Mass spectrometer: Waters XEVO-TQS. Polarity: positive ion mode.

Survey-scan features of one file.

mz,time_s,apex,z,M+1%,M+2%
249.650,337,5.8e7,-,-,-
233.706,337,5.2e7,-,-,-
228.775,337,5.0e7,-,-,-
227.623,337,5.0e7,-,-,-
229.032,337,4.7e7,-,-,-
229.352,337,4.6e7,-,-,-
229.096,337,4.5e7,-,-,-
228.903,337,4.5e7,-,-,-
229.416,337,4.4e7,-,-,-
229.224,337,4.3e7,-,-,-
228.839,337,4.3e7,-,-,-
229.160,337,4.1e7,-,-,-
229.288,337,4.1e7,-,-,-
228.967,337,4.0e7,-,-,-
234.282,337,4.0e7,-,-,-
229.480,337,3.9e7,-,-,-
211.038,337,3.9e7,-,-,-
250.739,337,3.8e7,-,-,-
210.974,337,3.2e7,-,-,-
211.166,337,3.1e7,-,-,-
250.803,337,3.0e7,-,-,-
192.916,337,3.0e7,-,-,-
193.172,337,2.7e7,-,-,-
193.044,337,2.7e7,-,-,-
193.300,337,2.6e7,-,-,-
192.852,337,2.6e7,-,-,-
251.059,337,2.3e7,-,-,-
266.042,337,1.8e7,-,-,-
234.474,337,1.3e7,-,-,-
234.538,337,9.9e6,-,-,-
235.115,337,8.8e6,-,-,-
234.666,337,8.2e6,-,-,-
235.243,337,7.9e6,-,-,-
74.251,337,7.0e6,-,-,-
293.128,340,1.1e7,-,-,-
118.056,340,7.8e6,-,-,-
194.133,340,7.3e6,-,-,-
265.082,342,2.6e7,-,-,-
311.248,342,1.3e7,-,-,-
311.376,342,1.2e7,-,-,-
